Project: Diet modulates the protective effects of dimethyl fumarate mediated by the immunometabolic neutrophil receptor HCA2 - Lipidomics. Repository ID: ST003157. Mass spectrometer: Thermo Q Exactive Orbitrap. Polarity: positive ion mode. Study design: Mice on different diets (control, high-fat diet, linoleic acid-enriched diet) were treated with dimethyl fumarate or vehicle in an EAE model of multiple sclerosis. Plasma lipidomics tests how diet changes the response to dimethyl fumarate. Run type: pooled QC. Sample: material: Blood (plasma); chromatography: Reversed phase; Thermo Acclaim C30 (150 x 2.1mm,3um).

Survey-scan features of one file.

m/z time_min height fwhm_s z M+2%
871.6674 12.50 8.7e5 15 1 -
1234.9052 12.50 7.0e5 12 2 -
828.5984 12.50 6.7e5 12 2 -
503.1077 12.50 6.4e5 12 - -
1630.2137 12.50 6.2e5 12 1 72
1608.2272 12.50 5.8e5 12 - -
725.1630 12.50 5.7e5 12 - -
1587.5427 12.50 5.4e5 12 - -
813.7221 12.50 4.3e5 12 - -
1714.1957 12.50 4.3e5 12 1 -
1169.7409 12.50 4.2e5 15 2 -
848.1061 12.50 4.2e5 12 - -
1588.0454 12.50 3.6e5 12 - -
1215.2294 12.50 3.6e5 15 - -
2295.5134 12.50 3.4e5 12 - -
824.1069 12.50 3.4e5 12 - -
1621.1936 12.50 3.3e5 21 - -
907.5747 12.50 2.7e5 26 - -
1594.1729 12.50 2.6e5 12 - -
945.5947 12.50 2.4e5 18 - -
1617.1875 12.50 2.0e5 15 - -
600.5199 12.54 9.2e6 15 1 -
812.6977 12.54 2.3e6 26 1 15
850.5722 12.54 2.2e6 18 1 -
970.5735 12.54 1.6e6 18 1 22
1187.9611 12.54 1.6e6 12 1 -
835.0987 12.54 1.3e6 15 - -
919.5747 12.54 1.2e6 18 1 -
1240.9047 12.54 1.1e6 15 2 -
621.4492 12.54 9.9e5 18 1 -
892.5568 12.54 9.4e5 14 - -
1038.5610 12.54 9.4e5 18 1 -
383.3152 12.54 8.4e5 12 - -
916.6013 12.54 6.8e5 18 1 -
1417.0871 12.54 6.8e5 15 1 -
439.3779 12.54 5.3e5 11 - -
1106.5490 12.54 5.0e5 18 1 -
812.4922 12.54 4.3e5 18 - -
1275.3986 12.54 4.3e5 12 - -
704.5586 12.54 3.9e5 27 - -
775.5259 12.54 3.4e5 11 - -
1228.3982 12.54 3.3e5 12 - -
960.5437 12.54 2.7e5 12 - -
1606.2069 12.54 2.4e5 21 - -
766.6111 12.59 3.8e6 21 1 12
742.6119 12.59 2.8e5 12 - -
754.6165 12.59 2.4e5 29 - -
807.6355 12.64 8.1e6 18 1 15
848.6511 12.64 4.2e6 21 1 14
934.6904 12.64 1.2e6 12 - -
870.6347 12.64 8.8e5 18 - -
875.6232 12.64 8.0e5 12 1 -
1473.9164 12.68 8.7e6 15 1 36
862.6275 12.68 4.3e6 30 1 -
884.6150 12.68 9.8e5 12 1 -
1438.8789 12.68 5.9e5 12 - -
615.4961 12.74 8.9e6 12 1 -
781.6215 12.74 5.1e6 12 1 -
794.6025 12.74 4.0e6 12 1 -
852.5705 12.74 4.0e6 15 1 -
575.5035 12.74 2.6e6 12 1 -
821.6229 12.74 1.4e6 16 - -
1572.1909 12.80 6.7e6 14 1 56
1403.1049 12.80 4.1e6 10 1 -
641.5119 12.80 3.3e6 17 1 -
610.5412 12.80 2.3e6 16 - -
1191.3948 12.80 2.2e6 17 2 -
1622.1984 12.80 2.1e6 10 1 -
1620.1947 12.80 1.2e6 25 - -
716.5963 12.80 1.1e6 22 - -
1596.1917 12.80 8.3e5 31 1 -
1546.1802 12.80 6.7e5 19 - -
754.5741 12.85 9.5e6 16 1 12
1550.2073 12.85 9.2e6 13 1 50
636.5560 12.85 6.6e6 13 1 -
1429.1201 12.85 6.0e6 13 1 45
601.5181 12.85 5.4e6 16 1 -
728.5593 12.85 5.1e6 17 - -
826.5711 12.85 4.7e6 26 - -
1542.1833 12.85 4.6e6 13 1 49
850.6309 12.85 4.3e6 23 1 22
1624.2180 12.85 4.2e6 13 1 63
811.0995 12.85 3.7e6 26 1 -
613.5559 12.85 2.8e6 13 1 -
817.6430 12.85 2.5e6 13 - -
1516.1674 12.85 1.8e6 13 - -
1560.2304 12.85 1.7e6 16 - -
1585.7036 12.85 1.6e6 13 2 -
1218.4129 12.85 1.4e6 19 - -
751.5256 12.85 1.3e6 29 - -
1582.2080 12.85 1.2e6 17 1 104
1980.5062 12.85 1.2e6 16 - -
1564.1669 12.85 1.2e6 19 - -
1246.8941 12.85 8.2e5 19 1 -
1514.1638 12.85 7.8e5 13 - -
1218.9180 12.85 7.6e5 22 - -
730.5654 12.85 6.5e5 14 - -
1235.8913 12.85 6.4e5 16 - -
881.5936 12.85 6.2e5 37 - -
788.0283 12.85 5.4e5 19 - -
1193.4109 12.91 4.3e6 16 2 -
1992.0092 12.91 3.5e6 13 2 -
2385.8151 12.91 3.0e6 16 1 -
1632.2017 12.91 2.9e6 16 2 -
799.6071 12.91 2.7e6 22 2 -
2388.8221 12.91 2.1e6 13 - -
2386.3200 12.91 1.6e6 10 2 -
1982.5289 12.91 1.5e6 10 - -
1627.6807 12.91 1.4e6 16 - -
2026.0016 12.91 1.4e6 13 2 -
1641.1963 12.91 1.4e6 19 2 -
770.5703 12.91 1.3e6 13 - -
2022.0018 12.91 1.2e6 13 - -
2421.3114 12.91 1.2e6 13 - -
2028.5050 12.91 1.1e6 13 - -
2035.0070 12.91 1.0e6 13 - -
2007.0211 12.91 9.1e5 13 - -
1629.6963 12.91 7.7e5 13 - -
1597.7141 12.91 7.7e5 16 - -
1646.7130 12.91 7.5e5 19 - -
789.7589 12.91 7.3e5 19 - -
1684.1868 12.91 7.2e5 19 - -
2060.5026 12.91 7.1e5 13 2 -
872.5676 12.91 6.1e5 22 - -
1568.1829 12.91 5.5e5 13 - -
801.1120 12.91 5.3e5 19 - -
1661.6853 12.91 4.6e5 13 - -
788.6777 12.96 8.6e6 19 1 -
1666.1945 12.96 8.0e6 19 1 58
826.6304 12.96 6.4e6 19 1 13
1215.9310 12.96 4.8e6 16 2 -
1609.7348 12.96 3.6e6 13 2 -
1238.3981 12.96 3.4e6 19 2 -
2004.0345 12.96 2.7e6 13 2 -
2038.5234 12.96 2.4e6 13 1 -
2039.0289 12.96 2.1e6 13 - -
788.4983 12.96 1.7e6 22 1 -
1734.1766 12.96 1.6e6 19 1 52
1249.9253 12.96 1.5e6 16 2 -
1679.2164 12.96 1.5e6 13 1 46
1643.7279 12.96 1.3e6 16 2 -
1666.6925 12.96 1.3e6 19 1 -
1652.2293 12.96 1.2e6 26 - -
1628.1905 12.96 1.2e6 13 - -
1622.7564 12.96 1.0e6 9 - -
810.6766 12.96 9.8e5 22 - -
822.1238 12.96 8.9e5 19 - -
1233.3800 12.96 8.7e5 19 2 -
1639.7069 12.96 8.2e5 19 1 -
845.0918 12.96 7.2e5 22 - -
1651.2237 12.96 6.4e5 26 - -
780.5906 12.96 6.2e5 28 - -
1621.2613 13.01 9.0e6 16 1 55
1272.3859 13.01 1.5e6 22 2 -
1689.2505 13.01 1.1e6 12 - -
1284.4200 13.01 1.1e6 19 2 -
1306.3850 13.01 1.0e6 16 2 -
1267.3805 13.01 7.7e5 19 2 -
1245.9092 13.01 6.9e5 16 - -
1318.9109 13.01 6.9e5 9 - -
1280.8963 13.01 5.9e5 15 - -
864.6478 13.06 5.3e6 21 1 19
946.5739 13.06 3.5e6 21 1 14
901.6374 13.06 2.1e6 18 1 -
827.5744 13.06 2.0e6 28 1 -
868.5561 13.06 1.9e6 21 1 33
892.6020 13.06 1.4e6 31 1 -
847.6636 13.06 1.2e6 31 - -
1307.3883 13.06 1.1e6 22 - -
1340.8820 13.06 8.0e5 12 - -
752.5287 13.06 5.9e5 28 - -
960.5930 13.06 5.4e5 20 - -
902.5889 13.06 3.9e5 26 - -
895.5767 13.11 2.0e6 26 1 17
1014.5624 13.11 1.7e6 23 1 -
984.7069 13.11 6.5e5 12 1 -
936.5441 13.11 5.1e5 23 - -
969.6250 13.11 4.6e5 15 - -
822.5973 13.11 4.1e5 14 - -
1037.6126 13.11 3.0e5 9 - -
1177.5814 13.11 2.7e5 17 - -
804.6317 13.17 2.0e6 14 1 -
1082.5485 13.17 9.4e5 20 1 -
764.6415 13.17 8.6e5 12 1 -
1482.9061 13.17 8.4e5 14 1 81
1592.2409 13.17 7.8e5 12 - -
886.6277 13.17 6.4e5 17 1 -
782.6539 13.17 6.1e5 11 - -
686.5731 13.17 5.9e5 14 - -
1479.1426 13.17 5.8e5 12 1 -
1150.5354 13.17 5.4e5 20 1 -
1189.7923 13.17 5.2e5 11 1 -
1167.8127 13.17 4.1e5 11 - -
1028.5765 13.17 3.9e5 20 - -
734.6060 13.17 3.7e5 17 - -
858.6001 13.17 3.4e5 23 - -
1218.5227 13.17 2.4e5 11 - -
602.5871 13.17 2.3e5 11 - -
1097.5690 13.17 2.3e5 17 - -
877.5764 13.17 2.0e5 17 - -
691.5287 13.21 1.0e6 14 1 -
823.6041 13.21 5.6e5 20 - -
1595.2473 13.21 5.4e5 11 - -
929.7331 13.21 5.3e5 11 - -
1499.9313 13.21 3.6e5 14 1 -
1505.8901 13.21 3.5e5 14 - -
1628.2503 13.21 3.3e5 13 1 -
795.6091 13.21 2.5e5 20 - -
903.5904 13.21 1.8e5 16 - -
822.6362 13.26 5.1e6 22 1 -
904.6021 13.26 4.3e6 22 1 15
730.5758 13.26 3.2e6 17 1 13
698.2560 13.26 1.6e6 13 1 54
589.5559 13.26 1.3e6 17 1 -
928.6021 13.26 8.8e5 16 1 -
752.5579 13.26 8.3e5 13 1 -
832.5820 13.26 6.4e5 32 1 -
921.5929 13.26 5.2e5 16 1 -
774.5417 13.26 4.5e5 13 1 23
894.5690 13.26 3.9e5 25 - -
780.5542 13.26 3.8e5 58 1 -
1041.5825 13.26 2.3e5 39 - -
815.5731 13.26 2.0e5 16 - -
777.5385 13.26 1.9e5 10 - -
884.5767 13.26 1.6e5 24 - -
910.5160 13.26 1.6e5 16 - -
807.6359 13.30 8.1e6 16 1 13
570.5478 13.30 5.7e6 14 1 9
860.6145 13.30 4.6e6 16 1 26
1398.1506 13.30 3.3e6 11 1 36
778.5769 13.30 2.6e6 13 1 -
778.6188 13.30 2.5e6 14 1 -
1424.1656 13.30 1.7e6 11 1 35
844.6191 13.30 1.3e6 16 1 -
738.6253 13.30 1.0e6 13 1 -
875.6239 13.30 1.0e6 19 1 17
972.5912 13.30 8.0e5 42 1 20
756.6366 13.30 7.6e5 13 1 -
852.5884 13.30 5.5e5 16 1 -
800.5588 13.30 5.4e5 16 1 -
346.3332 13.30 4.3e5 10 - -
943.6116 13.30 4.1e5 16 1 -
299.2580 13.30 4.0e5 10 - -
1396.1990 13.30 3.8e5 8 - -
569.5414 13.30 3.7e5 10 - -
822.5382 13.30 3.6e5 14 - -
968.7126 13.30 3.6e5 24 1 -
576.5711 13.30 3.3e5 11 - -
918.6204 13.30 2.8e5 20 1 -
637.5566 13.30 2.7e5 11 - -
1011.5997 13.30 2.7e5 16 1 -
772.5869 13.30 2.7e5 22 - -
873.6832 13.30 2.1e5 14 - -
1079.5865 13.30 2.1e5 10 - -
1397.1360 13.30 1.8e5 14 - -
986.6099 13.30 1.6e5 20 - -
996.5907 13.30 1.6e5 13 - -
1198.0923 13.34 5.6e6 14 1 31
605.5850 13.34 3.2e6 14 1 8
609.5342 13.34 1.7e6 14 - -
626.5145 13.34 1.1e6 10 1 -
1197.0864 13.34 7.5e5 10 - -
820.6197 13.34 6.9e5 23 1 -
678.5284 13.34 4.8e5 10 1 -
760.6217 13.34 2.9e5 24 1 -
926.5107 13.34 2.4e5 13 1 -
604.5784 13.34 2.0e5 10 - -
746.5715 13.39 3.5e6 15 1 11
798.6381 13.39 2.9e6 22 1 10
605.5514 13.39 1.4e6 15 1 -
768.5537 13.39 8.2e5 15 1 -
890.6654 13.39 6.5e5 19 1 18
837.6846 13.39 4.0e5 17 - -
858.5228 13.39 2.9e5 13 - -
900.6857 13.39 2.4e5 15 1 -
662.5735 13.39 2.4e5 27 - -
930.6166 13.39 2.3e5 27 - -
667.5285 13.43 9.2e5 22 1 -
842.6540 13.43 6.3e5 31 1 -
1470.9071 13.43 5.5e5 12 1 37
790.5397 13.43 4.5e5 20 1 -
641.5881 13.43 4.5e5 14 1 -
1492.8875 13.43 3.3e5 14 1 -
1487.9359 13.43 2.3e5 11 1 32
603.4966 13.43 2.0e5 12 - -
1475.9325 13.43 1.8e5 11 1 -
824.6524 13.48 3.4e6 22 1 12
942.6966 13.48 8.8e5 11 1 20
1337.8715 13.48 2.5e5 11 1 47
792.5917 13.48 2.2e5 17 1 -
1359.8529 13.48 2.1e5 14 - -
1458.9087 13.48 1.8e5 16 1 -
830.6489 13.51 4.2e6 14 1 16
790.6565 13.51 8.6e5 11 1 21
808.6695 13.51 7.1e5 11 1 18
628.6042 13.51 5.6e5 14 1 -
1496.9244 13.51 2.8e5 12 1 39
850.6693 13.55 1.0e6 21 - -
629.5130 13.55 2.6e5 13 1 -
548.5051 13.55 2.6e5 9 1 -
553.4604 13.55 2.5e5 11 1 -
1518.9072 13.55 1.7e5 12 1 43
569.4345 13.57 1.7e5 11 - -
872.6540 13.61 1.0e6 19 1 -
765.5620 13.61 3.4e5 12 1 -
990.7464 13.61 2.2e5 12 1 -
619.4921 13.61 1.7e5 14 1 -
1012.7297 13.63 1.7e5 12 1 -
1176.5542 13.66 1.9e5 36 1 28
864.6119 13.66 1.8e5 16 1 -
796.5863 13.66 1.7e5 14 1 -
565.5678 13.68 1.3e6 13 1 9
587.5496 13.68 9.2e5 13 1 -
665.5883 13.68 4.9e5 14 1 -
810.6380 13.68 4.6e5 19 - -
1040.5792 13.68 4.5e5 42 - -
852.6468 13.68 4.1e5 19 1 -
761.6548 13.68 3.0e5 17 1 -
1108.5669 13.68 3.0e5 42 1 -
814.5702 13.68 2.7e5 28 - -
881.6397 13.68 2.1e5 15 1 -
886.5941 13.68 2.1e5 16 1 -
908.5758 13.68 1.7e5 14 1 -
718.5759 13.68 1.6e5 27 - -
826.6317 13.75 1.3e6 18 1 -
639.5724 13.75 3.5e5 14 1 -
846.6381 13.79 3.4e6 20 1 -
831.6955 13.79 1.7e6 16 1 14
805.6384 13.79 4.5e5 13 1 -
853.6825 13.79 4.2e5 16 1 17
855.6241 13.79 2.9e5 13 1 -
882.5607 13.79 2.4e5 13 1 -
764.6417 13.79 2.4e5 11 1 -
782.6545 13.79 1.8e5 13 - -
821.6518 13.81 5.1e6 17 1 14
889.6404 13.81 9.5e5 17 1 15
868.6206 13.81 8.0e5 14 1 -
957.6282 13.81 3.3e5 20 1 24
756.5918 13.81 3.2e5 13 1 -
860.5783 13.81 2.8e5 14 1 -
1025.6170 13.81 2.8e5 17 1 -
1093.6045 13.81 1.6e5 17 1 -
1470.9084 13.86 9.3e6 13 1 38
1492.8892 13.86 5.3e6 13 1 38
1487.9348 13.86 4.1e6 13 1 37
1514.8705 13.86 1.2e6 14 1 36
768.9307 13.86 9.3e5 14 2 -
1582.8603 13.86 5.8e5 14 1 40
1515.3726 13.86 3.0e5 8 1 -
964.7313 13.86 2.9e5 12 1 -
1452.8958 13.86 2.8e5 13 1 62
1599.8489 13.86 2.0e5 12 1 31
1650.8493 13.86 1.9e5 13 1 -
836.9172 13.86 1.9e5 14 2 -
1572.8308 13.86 1.9e5 14 1 60
1718.8374 13.86 1.7e5 10 1 38
682.6359 13.90 7.6e5 12 1 16
844.6886 13.90 7.5e5 12 1 -
835.6672 13.90 4.1e5 29 - -
641.5129 13.90 3.9e5 14 - -
986.7162 13.90 2.1e5 14 1 -
1503.8778 13.90 1.8e5 8 2 -
634.5756 13.90 1.7e5 13 - -
918.6958 13.92 1.7e5 10 - -
649.5184 13.96 1.6e5 11 1 -
691.5316 13.96 1.6e5 11 1 -
805.6814 13.99 7.4e5 15 1 14
830.6079 13.99 5.6e5 13 1 -
1010.7241 13.99 4.7e5 13 1 28
627.5364 13.99 2.2e5 13 1 -
591.5725 13.99 2.2e5 15 1 -
667.5290 14.02 2.6e6 11 1 10
780.5929 14.02 1.7e6 15 1 11
776.6190 14.02 1.6e6 18 1 13
693.5447 14.02 9.6e5 11 1 11
662.5738 14.02 6.0e5 13 1 -
829.6818 14.02 5.5e5 16 1 -
802.5775 14.02 4.2e5 15 1 -
824.5576 14.02 3.5e5 13 1 -
798.6010 14.02 2.3e5 23 1 -
688.5895 14.02 2.3e5 13 1 21
683.5026 14.02 2.1e5 13 1 -
874.6701 14.05 1.1e6 21 1 -
896.6524 14.05 2.0e5 23 1 -
825.6572 14.08 1.9e6 21 1 13
656.6207 14.08 4.6e5 12 1 10
768.5925 14.08 3.5e5 14 1 -
754.5768 14.08 3.5e5 15 1 -
818.6740 14.08 3.3e5 10 1 -
638.6097 14.08 1.8e5 12 1 -
786.6376 14.14 1.8e5 16 1 -
773.6556 14.17 4.7e6 22 1 13
795.6376 14.17 1.1e6 22 1 11
506.5304 14.17 4.1e5 12 1 -
799.6410 14.17 3.9e5 13 - -
840.6487 14.20 6.5e6 20 1 15
804.5917 14.20 3.5e6 13 1 -
864.6495 14.20 1.2e6 17 1 -
892.6026 14.20 8.2e5 19 1 13
826.5715 14.20 8.1e5 26 1 -
